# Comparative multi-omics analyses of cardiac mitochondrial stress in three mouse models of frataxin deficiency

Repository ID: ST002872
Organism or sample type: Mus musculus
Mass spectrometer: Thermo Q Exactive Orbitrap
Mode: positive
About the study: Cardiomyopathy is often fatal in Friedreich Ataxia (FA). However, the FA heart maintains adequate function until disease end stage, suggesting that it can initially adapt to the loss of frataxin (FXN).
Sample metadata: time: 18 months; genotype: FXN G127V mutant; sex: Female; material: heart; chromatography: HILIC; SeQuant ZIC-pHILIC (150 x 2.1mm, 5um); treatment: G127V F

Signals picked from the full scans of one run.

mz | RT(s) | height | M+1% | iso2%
178.009 | 709 | 5.6e5 | 5 | -
249.064 | 710 | 6.9e5 | 9 | -
527.159 | 710 | 4.7e5 | 22 | -
137.071 | 711 | 2.2e6 | 7 | -
118.086 | 711 | 2.2e6 | - | -
206.152 | 715 | 1.3e6 | 22 | -
233.150 | 715 | 6.2e5 | 11 | -
205.082 | 715 | 5.0e5 | 8 | -
310.113 | 718 | 1.3e6 | 11 | -
384.115 | 719 | 6.9e5 | 15 | -
262.103 | 720 | 9.0e5 | 10 | -
202.071 | 720 | 5.3e5 | 10 | -
195.003 | 722 | 2.1e6 | 3 | -
255.064 | 722 | 5.8e5 | 7 | 5
132.102 | 722 | 5.4e5 | 7 | -
367.016 | 722 | 5.0e5 | 8 | -
173.021 | 723 | 1.6e7 | 4 | 1
142.026 | 723 | 6.8e6 | 2 | 1
140.011 | 723 | 2.8e6 | 2 | 2
345.035 | 723 | 2.7e6 | 7 | 3
314.040 | 723 | 1.3e6 | 6 | -
98.984 | 723 | 1.3e6 | - | -
190.047 | 723 | 1.2e6 | 3 | -
214.047 | 726 | 5.0e5 | - | -
83.060 | 728 | 3.3e6 | - | -
560.079 | 728 | 1.8e6 | 19 | 5
450.128 | 728 | 4.9e5 | 17 | -
171.149 | 733 | 1.5e6 | - | -
423.079 | 734 | 5.7e5 | 7 | -
212.043 | 735 | 1.4e7 | 5 | -
305.047 | 735 | 2.0e6 | 7 | 8
325.043 | 735 | 1.3e6 | 11 | -
639.073 | 735 | 6.2e5 | 17 | 6
83.060 | 738 | 3.2e6 | - | -
257.090 | 738 | 1.4e6 | 9 | -
428.037 | 739 | 1.9e7 | 11 | 3
855.067 | 740 | 4.8e5 | 25 | 10
241.049 | 743 | 1.9e6 | 7 | 4
171.149 | 743 | 1.5e6 | - | -
245.042 | 743 | 7.0e5 | 8 | -
450.019 | 743 | 6.5e5 | 12 | -
608.089 | 745 | 1.4e6 | 21 | 5
447.068 | 750 | 1.3e6 | 11 | 3
83.060 | 752 | 3.0e6 | - | -
242.642 | 752 | 5.8e5 | 24 | -
204.087 | 753 | 3.2e6 | 8 | -
349.055 | 753 | 2.1e6 | 12 | 2
186.076 | 753 | 9.7e5 | 9 | -
138.055 | 753 | 6.6e5 | 6 | -
130.050 | 754 | 1.1e6 | - | -
137.046 | 754 | 9.9e5 | 5 | -
148.061 | 755 | 1.6e6 | - | -
205.118 | 755 | 1.3e6 | 8 | -
132.077 | 757 | 3.5e6 | - | -
144.982 | 757 | 5.9e5 | - | -
324.059 | 758 | 1.2e6 | 11 | -
192.033 | 759 | 5.1e5 | 6 | -
171.149 | 762 | 1.6e6 | - | -
109.029 | 765 | 1.0e6 | 3 | -
207.006 | 765 | 5.2e5 | 7 | -
283.019 | 768 | 2.7e6 | 7 | 2
278.064 | 768 | 1.5e6 | 6 | -
175.144 | 770 | 6.8e5 | 9 | -
243.027 | 772 | 3.4e6 | 6 | 2
521.067 | 772 | 6.1e5 | 11 | -
261.037 | 773 | 3.8e6 | 7 | 2
132.077 | 776 | 4.9e6 | - | -
118.086 | 782 | 2.3e6 | 6 | -
301.152 | 789 | 4.6e5 | - | -
122.081 | 792 | 4.5e6 | - | -
203.150 | 792 | 2.0e6 | 8 | -
364.065 | 799 | 2.8e6 | 10 | 2
283.019 | 799 | 1.7e6 | 7 | 2
584.089 | 800 | 5.2e5 | 18 | 5
543.049 | 800 | 4.7e5 | 14 | -
83.060 | 801 | 2.8e6 | - | -
136.062 | 802 | 2.6e6 | - | -
243.027 | 802 | 2.5e6 | 6 | 2
127.039 | 802 | 1.7e6 | 6 | -
207.005 | 802 | 6.7e5 | 7 | -
278.064 | 804 | 4.8e6 | 6 | 2
261.037 | 804 | 4.0e6 | 7 | 2
225.016 | 804 | 2.5e6 | 6 | 1
521.067 | 804 | 1.7e6 | 14 | 4
140.011 | 804 | 4.7e5 | - | -
389.096 | 806 | 6.6e5 | 13 | -
508.003 | 808 | 3.4e6 | 12 | 3
171.149 | 809 | 1.4e6 | - | -
181.028 | 813 | 1.2e6 | 7 | -
83.060 | 814 | 2.5e6 | - | -
118.086 | 817 | 2.1e6 | - | -
179.129 | 817 | 9.3e5 | 17 | -
114.066 | 818 | 4.3e6 | - | -
171.149 | 818 | 1.5e6 | - | -
357.250 | 822 | 3.2e6 | 17 | 2
114.091 | 822 | 1.0e6 | - | -
189.160 | 828 | 1.0e7 | 10 | -
114.066 | 828 | 4.2e6 | - | -
83.060 | 828 | 2.4e6 | - | -
112.087 | 828 | 8.9e5 | 6 | -
613.159 | 829 | 6.3e6 | 25 | 9
635.142 | 831 | 6.3e5 | 25 | 11
171.149 | 833 | 1.5e6 | - | -
114.091 | 833 | 9.5e5 | - | -
83.060 | 840 | 2.4e6 | - | -
171.149 | 849 | 1.5e6 | - | -
667.083 | 850 | 6.6e5 | 21 | 7
114.091 | 854 | 1.0e6 | - | -
191.139 | 856 | 7.0e5 | 9 | -
291.082 | 858 | 4.9e5 | 12 | -
118.086 | 862 | 2.1e6 | - | -
171.149 | 866 | 1.5e6 | - | -
114.091 | 868 | 9.5e5 | - | -
368.041 | 869 | 3.7e6 | 9 | 4
390.023 | 869 | 6.9e5 | 10 | 4
385.068 | 869 | 5.0e5 | 10 | 4
118.086 | 873 | 2.1e6 | - | -
338.030 | 875 | 8.6e5 | 7 | 4
136.062 | 877 | 2.3e6 | - | -
118.086 | 877 | 2.1e6 | - | -
171.149 | 878 | 1.5e6 | - | -
161.129 | 879 | 1.1e6 | - | -
114.091 | 879 | 9.7e5 | - | -
133.097 | 882 | 5.8e5 | 5 | 3
116.071 | 882 | 5.2e5 | 7 | -
118.086 | 889 | 2.1e6 | - | -
161.129 | 889 | 1.7e6 | 7 | -
171.149 | 897 | 1.5e6 | - | -
181.028 | 897 | 1.2e6 | - | -
122.081 | 902 | 3.2e6 | - | -
114.091 | 902 | 1.0e6 | - | -
246.181 | 905 | 7.0e6 | 12 | 1
114.066 | 916 | 3.5e6 | - | -
464.082 | 919 | 6.4e5 | 16 | 3
118.086 | 929 | 2.0e6 | - | -
88.112 | 929 | 7.6e5 | - | -
114.091 | 933 | 1.0e6 | - | -
147.113 | 934 | 2.8e6 | - | -
123.055 | 946 | 3.2e6 | - | -
171.149 | 946 | 1.6e6 | - | -
147.113 | 947 | 1.8e7 | 0 | -
130.086 | 947 | 3.7e6 | 6 | -
148.116 | 947 | 1.2e6 | 2 | -
83.060 | 950 | 1.7e6 | - | -
114.091 | 954 | 1.1e6 | - | -
175.119 | 955 | 5.4e5 | - | -
136.062 | 958 | 2.1e6 | - | -
175.119 | 959 | 2.8e6 | - | -
118.086 | 970 | 2.0e6 | - | -
175.119 | 974 | 1.1e7 | - | -
114.091 | 974 | 1.0e6 | - | -
175.119 | 979 | 1.2e7 | 6 | -
197.101 | 980 | 4.4e5 | - | -
114.066 | 987 | 3.3e6 | - | -
122.081 | 988 | 2.6e6 | - | -
136.062 | 988 | 2.1e6 | - | -
118.086 | 988 | 2.1e6 | - | -
181.028 | 990 | 1.3e6 | - | -
136.062 | 1003 | 2.0e6 | - | -
136.062 | 1010 | 1.9e6 | - | -
122.081 | 1013 | 2.5e6 | - | -
114.091 | 1015 | 1.0e6 | - | -
118.086 | 1030 | 2.0e6 | - | -
122.081 | 1031 | 2.4e6 | - | -
136.062 | 1031 | 1.9e6 | - | -
88.112 | 1031 | 8.1e5 | - | -
102.128 | 1031 | 8.1e5 | - | -
163.133 | 1045 | 7.4e5 | - | -
113.107 | 1045 | 4.7e5 | - | -
